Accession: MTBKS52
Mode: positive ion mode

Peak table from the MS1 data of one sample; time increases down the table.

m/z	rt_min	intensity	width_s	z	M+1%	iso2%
559.098	16.85	4.9e1	4	-	-	-
564.202	16.85	4.5e1	6	-	-	-
522.502	16.85	3.0e1	6	-	-	-
642.599	16.85	2.8e1	11	-	-	-
638.665	16.85	2.8e1	8	-	-	-
598.552	16.85	2.6e1	4	-	-	-
111.019	16.85	2.4e1	8	-	-	-
708.510	16.85	2.4e1	6	-	-	-
686.667	16.85	2.0e1	5	-	-	-
600.535	16.85	1.9e1	3	-	-	-
706.551	16.85	1.5e1	3	-	-	-
536.516	16.86	3.6e1	4	-	-	-
644.621	16.86	2.9e1	6	-	-	-
526.536	16.86	2.6e1	7	-	-	-
498.499	16.86	2.2e1	11	-	-	-
261.143	16.86	1.7e1	4	-	-	-
507.465	16.86	1.7e1	2	-	-	-
553.186	16.87	3.1e1	4	-	-	-
581.583	16.87	2.9e1	9	-	-	-
609.628	16.87	2.8e1	4	-	-	-
619.598	16.87	2.4e1	8	-	-	-
747.566	16.87	1.7e1	5	-	-	-
604.582	16.88	4.7e1	14	-	-	-
576.546	16.88	4.4e1	12	-	-	-
146.983	16.88	3.6e1	9	-	-	-
551.539	16.88	2.6e1	7	-	-	-
559.498	16.88	2.2e1	3	-	-	-
647.625	16.88	2.0e1	5	-	-	-
393.299	16.89	4.6e1	5	-	-	-
648.642	16.89	4.2e1	13	-	-	-
646.634	16.89	3.9e1	12	-	-	-
540.555	16.89	3.5e1	7	-	-	-
576.556	16.89	3.5e1	6	-	-	-
605.587	16.89	3.5e1	16	-	-	-
690.686	16.89	2.8e1	14	-	-	-
546.499	16.89	2.5e1	3	-	-	-
661.509	16.89	2.4e1	3	-	-	-
512.528	16.89	2.4e1	7	-	-	-
637.643	16.89	2.4e1	3	-	-	-
401.293	16.90	4.1e1	10	-	-	-
532.487	16.90	3.0e1	5	-	-	-
688.677	16.90	2.1e1	4	-	-	-
543.450	16.90	1.8e1	4	-	-	-
528.551	16.90	1.8e1	3	-	-	-
620.617	16.90	5.5e1	4	-	-	-
580.582	16.90	5.5e1	15	-	-	-
550.533	16.90	4.2e1	8	-	-	-
217.108	16.90	3.1e1	14	-	-	-
579.570	16.90	2.9e1	11	-	-	-
644.604	16.90	2.9e1	5	-	-	-
691.528	16.90	1.7e1	4	-	-	-
313.240	16.91	3.0e1	18	-	-	-
492.441	16.91	1.8e1	5	-	-	-
525.517	16.91	1.7e1	5	-	-	-
635.631	16.92	2.8e1	10	-	-	-
563.539	16.92	2.7e1	6	-	-	-
391.284	16.93	4.9e1	4	-	-	-
660.653	16.93	3.7e1	12	-	-	-
560.516	16.93	3.0e1	8	-	-	-
672.646	16.93	2.7e1	7	-	-	-
663.669	16.93	1.6e1	5	-	-	-
524.516	16.94	4.2e1	6	-	-	-
588.547	16.94	3.1e1	7	-	-	-
692.702	16.94	2.1e1	9	-	-	-
507.464	16.94	1.8e1	2	-	-	-
769.496	16.95	6.6e1	3	1	54	-
538.535	16.95	4.4e1	5	-	-	-
632.609	16.95	3.5e1	7	-	-	-
554.567	16.95	3.1e1	4	-	-	-
548.521	16.95	2.9e1	3	-	-	-
658.620	16.95	2.8e1	4	-	-	-
553.553	16.95	2.6e1	8	-	-	-
686.665	16.95	2.2e1	6	-	-	-
129.991	16.95	1.8e1	12	-	-	-
568.581	16.95	4.1e1	4	-	-	-
357.268	16.95	3.7e1	4	-	-	-
590.576	16.95	3.4e1	5	-	-	-
510.497	16.95	3.2e1	3	-	-	-
623.511	16.95	1.6e1	3	-	-	-
974.558	16.96	3.8e1	4	-	-	-
1066.575	16.96	3.5e1	4	-	-	-
630.601	16.96	3.5e1	8	-	-	-
591.554	16.96	2.5e1	4	-	-	-
577.550	16.96	2.4e1	8	-	-	-
973.542	16.97	4.4e1	5	-	-	-
662.658	16.97	3.8e1	6	-	-	-
646.624	16.97	3.4e1	4	-	-	-
559.499	16.97	2.3e1	4	-	-	-
573.520	16.97	2.2e1	5	-	-	-
887.474	16.98	2.1e1	4	-	-	-
1044.564	16.98	1.9e1	3	-	-	-
631.622	16.98	1.7e1	4	-	-	-
971.632	16.99	1.5e1	4	-	-	-
303.311	17.00	7.1e1	4	-	-	-
254.256	17.00	3.8e1	4	-	-	-
268.268	17.01	4.2e1	4	-	-	-
1894.184	17.01	3.6e1	6	1	67	-
649.666	17.01	6.4e1	3	-	-	-
374.312	17.01	6.1e1	3	-	-	-
698.670	17.01	5.7e1	3	-	-	-
240.238	17.01	3.4e1	4	-	-	-
376.327	17.01	3.1e1	4	-	-	-
284.191	17.01	2.6e1	3	-	-	-
529.421	17.01	2.4e1	6	-	-	-
650.661	17.02	6.2e1	14	-	-	-
615.511	17.02	6.2e1	5	-	-	-
595.478	17.02	3.5e1	3	1	50	-
930.565	17.02	2.0e1	3	-	-	-
422.315	17.02	2.0e1	3	-	-	-
693.485	17.02	1.7e1	4	-	-	-
977.548	17.03	7.0e1	8	-	-	-
888.542	17.03	6.2e1	4	-	-	-
335.260	17.03	3.1e1	6	-	-	-
686.456	17.03	3.0e1	4	-	-	-
644.626	17.03	2.7e1	4	-	-	-
951.542	17.03	2.4e1	9	-	-	-
982.657	17.04	5.5e1	9	-	-	-
998.645	17.04	4.3e1	3	1	77	-
775.539	17.04	3.7e1	4	1	52	-
703.523	17.04	2.2e1	3	-	-	-
561.519	17.04	2.2e1	6	-	-	-
990.568	17.04	1.8e1	10	-	-	-
929.563	17.05	6.6e1	11	-	-	-
552.557	17.05	6.0e1	6	-	-	-
554.564	17.05	5.0e1	16	-	-	-
949.506	17.05	3.7e1	9	-	-	-
536.513	17.05	3.4e1	5	-	-	-
537.521	17.05	3.3e1	10	-	-	-
1038.683	17.05	2.7e1	7	-	-	-
1024.671	17.06	6.4e1	9	1	90	36
594.600	17.06	6.3e1	18	-	-	-
1067.586	17.06	3.6e1	5	-	-	-
849.507	17.06	2.9e1	7	-	-	-
704.697	17.06	2.8e1	11	-	-	-
603.568	17.06	2.6e1	6	-	-	-
911.504	17.06	2.3e1	8	-	-	-
547.502	17.06	1.7e1	3	-	-	-
556.590	17.06	1.6e1	6	-	-	-
897.467	17.06	5.2e1	9	1	55	-
1007.600	17.06	4.5e1	5	-	-	-
567.434	17.06	4.4e1	4	1	46	-
950.534	17.06	3.7e1	6	-	-	-
1021.663	17.06	3.7e1	3	1	57	-
927.493	17.06	3.7e1	5	-	-	-
524.524	17.06	3.4e1	6	-	-	-
574.537	17.06	3.2e1	3	-	-	-
1001.529	17.06	2.6e1	4	-	-	-
589.544	17.06	2.6e1	3	-	-	-
1005.579	17.06	2.4e1	10	-	-	-
612.534	17.06	2.1e1	5	-	-	-
1128.503	17.06	1.6e1	3	-	-	-
620.616	17.07	6.4e1	6	-	-	-
1007.579	17.07	5.5e1	4	-	-	-
182.194	17.07	5.2e1	30	-	-	-
616.584	17.07	5.0e1	10	1	57	-
916.481	17.07	4.7e1	7	-	-	-
602.577	17.07	3.3e1	4	-	-	-
978.558	17.07	3.2e1	6	-	-	-
313.239	17.07	3.1e1	5	-	-	-
827.412	17.07	3.0e1	14	-	-	-
995.542	17.07	2.7e1	6	-	-	-
647.629	17.07	2.4e1	8	-	-	-
572.518	17.07	2.0e1	4	-	-	-
570.599	17.07	1.9e1	4	-	-	-
136.028	17.07	1.6e1	9	-	-	-
915.466	17.08	7.1e1	8	-	-	-
568.582	17.08	5.2e1	12	-	-	-
1066.581	17.08	4.6e1	6	-	-	-
609.615	17.08	4.3e1	12	-	-	-
619.606	17.08	3.4e1	5	-	-	-
867.450	17.08	3.2e1	8	-	-	-
656.611	17.08	3.0e1	7	-	-	-
995.519	17.08	3.0e1	7	-	-	-
902.535	17.08	2.5e1	6	-	-	-
558.504	17.08	2.4e1	6	-	-	-
519.468	17.08	2.0e1	9	-	-	-
1003.593	17.08	2.0e1	4	-	-	-
506.479	17.08	1.8e1	4	-	-	-
622.635	17.09	6.6e1	7	-	-	-
596.612	17.09	5.4e1	9	-	-	-
909.479	17.09	4.3e1	8	-	-	-
638.658	17.09	3.6e1	5	-	-	-
942.579	17.09	2.3e1	9	-	-	-
509.491	17.09	2.2e1	6	-	-	-
559.499	17.09	2.0e1	5	-	-	-
707.480	17.09	1.8e1	5	-	-	-
674.658	17.10	4.3e1	8	-	-	-
621.620	17.10	3.6e1	10	-	-	-
591.572	17.10	2.8e1	7	-	-	-
666.671	17.10	2.7e1	3	-	-	-
680.698	17.10	2.2e1	3	-	-	-
424.371	17.10	1.9e1	4	-	-	-
637.661	17.10	1.8e1	8	-	-	-
848.512	17.11	5.5e1	12	-	-	-
887.474	17.11	3.8e1	7	-	-	-
855.472	17.11	3.7e1	7	-	-	-
952.600	17.11	3.4e1	7	-	-	-
581.585	17.11	3.4e1	8	-	-	-
703.539	17.11	3.2e1	4	-	-	-
637.649	17.11	3.1e1	5	-	-	-
